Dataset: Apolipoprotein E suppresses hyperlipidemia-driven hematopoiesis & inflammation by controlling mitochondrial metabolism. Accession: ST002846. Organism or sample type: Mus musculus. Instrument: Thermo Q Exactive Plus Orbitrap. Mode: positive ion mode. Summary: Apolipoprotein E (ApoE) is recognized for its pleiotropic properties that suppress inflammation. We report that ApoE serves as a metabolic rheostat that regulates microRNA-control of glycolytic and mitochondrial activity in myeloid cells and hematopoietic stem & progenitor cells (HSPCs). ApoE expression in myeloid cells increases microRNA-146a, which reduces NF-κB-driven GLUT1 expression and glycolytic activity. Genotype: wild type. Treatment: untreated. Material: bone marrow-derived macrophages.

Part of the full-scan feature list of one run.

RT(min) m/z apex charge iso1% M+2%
11.72 370.0521 3.5e5 - - -
11.72 220.0815 2.1e5 - - -
11.72 345.1265 1.6e5 - - -
11.72 76.0393 1.1e5 - - -
11.72 178.9250 8.3e4 - - -
11.72 367.1347 8.2e4 - - -
11.75 323.1447 3.0e5 - - -
11.75 241.0795 2.2e5 - - -
11.75 438.1715 2.0e5 - - -
11.75 266.1598 1.9e5 - - -
11.75 147.9981 1.7e5 - - -
11.75 460.1537 1.4e5 - - -
11.75 372.0753 9.4e4 - - -
11.75 398.1290 8.1e4 - - -
11.75 285.0435 8.0e4 - - -
11.75 388.1833 8.0e4 - - -
11.75 241.1294 5.8e4 - - -
11.78 306.1295 4.6e5 - - -
11.78 219.0975 4.3e5 - - -
11.78 328.1113 2.5e5 - - -
11.78 216.9696 1.7e5 - - -
11.78 271.0781 1.6e5 - - -
11.78 350.0933 1.5e5 - - -
11.78 173.0784 1.0e5 - - -
11.78 263.0614 9.6e4 - - -
11.78 257.9838 5.8e4 - - -
11.80 227.1139 1.1e6 1 8 -
11.80 249.0961 3.6e5 - - -
11.80 194.9875 3.6e5 - - -
11.80 298.9725 3.0e5 - - -
11.80 402.9574 2.8e5 - - -
11.80 484.9606 1.4e5 - - -
11.80 435.0961 1.3e5 - - -
11.80 91.0583 1.2e5 - - -
11.80 296.9099 1.0e5 - - -
11.80 426.1570 8.2e4 - - -
11.80 566.9630 7.1e4 - - -
11.80 418.9317 7.1e4 - - -
11.80 347.1559 6.6e4 - - -
11.80 401.1223 5.6e4 - - -
11.83 238.9515 9.6e5 - - -
11.83 320.9544 5.4e5 - - -
11.83 196.9409 1.9e5 - - -
11.83 214.9071 1.6e5 - - -
11.83 278.9440 1.0e5 - - -
11.83 412.1131 9.5e4 - - -
11.83 105.0046 7.2e4 - - -
11.83 487.0522 6.5e4 - - -
11.86 443.0881 1.0e5 - - -
11.86 290.9076 9.5e4 - - -
11.86 336.9282 9.1e4 - - -
11.86 246.9439 9.0e4 - - -
11.86 186.0764 6.6e4 - - -
11.89 175.9931 8.6e5 - - -
11.89 216.9848 8.2e5 - - -
11.89 353.0928 6.3e5 - - -
11.89 442.1467 5.0e5 1 17 -
11.89 172.9224 4.2e5 - - -
11.89 150.9404 3.2e5 - - -
11.89 560.0784 2.5e5 - - -
11.89 473.1196 2.5e5 - - -
11.89 464.1287 2.4e5 - - -
11.89 197.9750 2.2e5 - - -
11.89 268.9258 2.0e5 - - -
11.89 204.0866 2.0e5 - - -
11.89 238.9667 2.0e5 - - -
11.89 126.0220 1.1e5 - - -
11.89 347.0850 1.1e5 - - -
11.89 495.1016 8.6e4 - - -
11.89 298.9601 7.6e4 - - -
11.89 320.9696 7.6e4 - - -
11.89 369.0668 7.3e4 - - -
11.89 465.0700 6.4e4 - - -
11.89 251.9792 6.2e4 - - -
11.89 372.9103 6.2e4 - - -
11.92 205.0819 1.1e6 1 8 -
11.92 376.0905 5.8e5 1 13 -
11.92 398.0725 3.5e5 - - -
11.92 227.0638 2.4e5 - - -
11.92 249.0459 2.4e5 - - -
11.92 173.0211 2.2e5 - - -
11.92 420.0545 1.6e5 - - -
11.92 254.9255 1.6e5 - - -
11.92 340.0610 1.2e5 - - -
11.92 195.0027 1.2e5 - - -
11.92 582.0603 1.1e5 - - -
11.92 232.9588 1.1e5 - - -
11.92 271.0277 1.0e5 - - -
11.92 393.1173 6.7e4 - - -
11.92 245.1139 6.4e4 - - -
11.92 216.9042 5.7e4 - - -
11.94 296.0975 4.3e5 1 11 -
11.94 318.0794 1.8e5 - - -
11.94 345.1057 1.5e5 - - -
11.94 433.1121 1.2e5 - - -
11.94 269.0137 9.8e4 - - -
11.94 367.0875 8.7e4 - - -
11.94 278.0871 7.4e4 - - -
11.94 195.0252 6.4e4 - - -
11.94 455.0939 5.9e4 - - -
